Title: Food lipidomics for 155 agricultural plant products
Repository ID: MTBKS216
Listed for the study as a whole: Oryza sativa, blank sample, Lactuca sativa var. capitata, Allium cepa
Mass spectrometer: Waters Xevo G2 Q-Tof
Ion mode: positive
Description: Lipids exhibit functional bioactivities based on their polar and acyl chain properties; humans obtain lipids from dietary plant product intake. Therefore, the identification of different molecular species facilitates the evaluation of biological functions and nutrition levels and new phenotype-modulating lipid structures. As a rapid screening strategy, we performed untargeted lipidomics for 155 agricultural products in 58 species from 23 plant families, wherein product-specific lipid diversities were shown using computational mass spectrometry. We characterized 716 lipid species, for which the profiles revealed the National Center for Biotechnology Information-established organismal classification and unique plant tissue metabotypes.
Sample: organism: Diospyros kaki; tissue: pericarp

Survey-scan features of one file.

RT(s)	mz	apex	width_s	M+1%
311	992.723	8.0e2	2	-
311	338.338	5.5e2	2	-
311	690.507	4.6e2	4	-
311	815.659	3.9e2	3	-
311	655.615	3.5e2	3	-
311	601.530	5.6e2	2	-
311	612.483	4.8e2	2	-
311	550.429	4.3e2	2	-
311	787.597	8.4e2	7	-
311	812.621	7.9e2	2	-
311	785.604	4.3e2	2	-
311	598.539	8.6e2	3	-
311	997.675	4.9e2	1	-
311	688.494	4.8e2	2	-
311	427.383	4.3e2	2	-
312	167.034	5.6e2	3	-
312	151.123	3.3e2	2	-
312	601.523	6.4e2	2	-
312	569.428	6.2e2	5	-
312	301.219	3.8e2	3	-
312	974.719	3.8e2	6	-
312	793.605	3.5e2	3	-
312	599.544	3.3e2	6	-
312	637.542	9.2e2	2	-
312	759.583	5.1e2	3	-
312	810.611	4.7e2	2	-
312	549.417	4.6e2	3	-
312	784.600	4.5e2	2	-
312	827.645	3.4e2	5	-
312	619.511	3.4e2	3	-
313	147.931	9.2e2	21	-
313	814.653	6.6e2	1	-
313	392.290	6.2e2	3	-
313	601.514	5.2e2	6	-
313	688.484	4.8e2	1	-
313	828.635	4.5e2	5	-
313	496.493	4.5e2	3	-
313	170.128	7.1e2	15	-
313	794.627	3.2e2	2	-
313	641.517	3.2e2	5	-
313	554.442	9.9e2	2	-
313	782.586	5.7e2	2	-
313	479.488	5.0e2	1	-
313	427.377	4.3e2	2	-
313	761.598	4.2e2	5	-
313	550.413	3.6e2	7	-
313	568.422	3.3e2	2	-
314	495.469	7.6e2	2	25
314	190.959	7.5e2	19	-
314	517.461	5.9e2	3	-
314	814.634	9.1e2	3	52
314	571.441	8.6e2	4	-
314	190.952	7.8e2	4	-
314	149.928	6.5e2	5	-
314	624.563	5.3e2	2	-
314	894.562	7.5e2	3	-
314	868.677	5.0e2	2	-
314	279.160	4.5e2	2	-
314	111.089	4.2e2	3	-
314	496.484	3.7e2	2	-
314	893.529	7.8e2	5	69
314	688.496	5.5e2	4	-
314	114.092	3.4e2	6	-
314	207.151	3.3e2	3	-
315	812.634	5.8e2	4	-
315	619.525	5.1e2	5	-
315	664.576	4.7e2	3	-
315	678.576	3.5e2	6	-
315	761.585	5.5e2	4	-
315	169.131	4.9e2	4	-
315	868.659	4.4e2	3	77
315	732.652	4.0e2	4	-
316	784.572	7.7e2	5	-
316	149.026	4.8e2	2	-
316	183.142	4.2e2	4	-
316	637.567	1.1e3	3	-
316	570.432	1.0e3	3	-
316	903.772	3.9e2	5	-
316	731.626	3.4e2	5	-
317	882.645	5.1e2	5	-
317	624.553	4.6e2	5	-
317	170.138	3.3e2	5	-
318	802.634	7.1e2	5	-
318	782.579	6.6e2	4	-
318	128.107	4.5e2	11	-
318	1030.732	3.6e2	4	30
318	789.627	3.6e2	3	-
318	846.596	3.4e2	4	-
318	715.514	3.4e2	4	-
318	1018.739	1.1e3	2	-
318	512.488	3.8e2	4	-
318	129.100	3.7e2	3	-
318	757.565	3.4e2	3	-
319	554.446	1.0e3	9	-
319	1023.693	5.7e2	4	-
319	169.135	5.5e2	4	-
319	183.147	4.3e2	9	-
319	577.464	4.2e2	5	-
319	569.420	3.3e2	2	-
320	688.479	5.2e2	3	-
320	586.535	4.7e2	4	-
320	139.123	4.3e2	6	-
320	814.623	3.5e2	2	-
320	690.507	3.4e2	5	-
320	787.605	7.3e2	4	-
320	756.577	5.2e2	2	-
320	784.594	5.2e2	3	-
320	784.557	5.1e2	2	-
320	1018.719	1.0e3	1	-
320	169.132	5.7e2	4	-
320	171.151	5.3e2	8	-
321	535.419	1.0e3	4	43
321	427.376	4.5e2	2	-
321	681.572	3.4e2	3	-
321	599.498	3.7e2	2	-
321	598.483	3.4e2	5	-
321	682.652	6.9e2	3	-
321	775.621	4.5e2	4	-
321	613.485	3.6e2	2	-
321	714.513	6.5e2	10	-
321	683.601	5.0e2	3	-
321	690.500	4.9e2	5	-
321	687.212	3.6e2	2	-
322	626.570	9.6e2	6	43
322	728.598	5.7e2	3	-
322	111.092	3.8e2	4	-
322	482.498	4.7e2	6	-
323	596.531	1.1e3	4	30
323	774.604	8.2e2	8	-
323	682.586	6.0e2	5	-
323	551.431	4.0e2	3	-
324	758.576	5.0e2	4	-
324	169.137	6.6e2	9	-
324	828.687	6.5e2	5	-
324	653.575	4.6e2	7	-
325	551.416	5.3e2	7	-
325	392.286	4.0e2	7	-
325	784.682	3.4e2	8	-
325	536.441	7.6e2	4	-
325	688.483	6.8e2	4	-
325	712.610	4.8e2	4	-
325	139.122	4.2e2	3	-
325	579.523	3.2e2	4	-
326	826.665	7.1e2	5	-
326	669.628	6.2e2	5	-
326	976.742	5.5e2	4	-
326	167.036	5.3e2	7	-
326	501.428	5.2e2	4	-
326	641.596	3.6e2	6	-
326	207.157	3.5e2	4	-
326	715.513	3.4e2	6	-
327	604.540	9.2e2	4	-
327	603.531	8.9e2	4	-
327	603.482	7.3e2	5	-
327	554.442	7.1e2	3	-
327	279.161	4.3e2	4	-
327	784.610	3.6e2	5	-
327	666.604	8.0e2	6	55
327	575.475	7.2e2	5	-
327	495.477	5.8e2	4	-
327	723.589	4.7e2	3	-
327	518.448	3.4e2	5	-
328	652.589	8.3e2	3	-
328	708.610	4.5e2	4	-
328	784.653	6.0e2	6	-
328	603.473	6.0e2	4	-
328	659.492	4.1e2	4	-
328	575.449	4.1e2	4	-
329	545.506	8.6e2	2	-
329	575.465	8.2e2	4	-
329	551.425	7.2e2	4	-
329	756.564	5.2e2	10	-
329	692.570	7.1e2	5	-
329	758.565	4.8e2	2	-
329	787.587	3.8e2	2	-
329	427.383	7.9e2	2	-
329	782.573	7.1e2	6	-
329	679.600	5.0e2	4	-
329	668.634	4.3e2	3	-
330	1044.742	8.9e2	3	-
330	786.598	6.9e2	6	-
330	750.618	6.2e2	2	-
330	782.560	6.2e2	7	-
330	714.506	5.4e2	2	-
330	732.548	4.0e2	6	-
330	841.676	5.3e2	2	-
330	784.575	5.1e2	3	-
330	479.477	4.4e2	3	-
330	681.581	3.2e2	1	-
330	881.694	1.0e3	2	54
330	697.667	5.0e2	4	-
330	783.585	5.0e2	3	-
330	207.159	4.4e2	6	-
330	813.626	4.4e2	2	-
330	864.721	4.2e2	3	-
330	190.958	6.9e2	13	-
330	656.575	5.4e2	2	-
330	169.133	4.4e2	2	-
330	1046.750	4.2e2	4	-
330	828.670	4.0e2	3	-
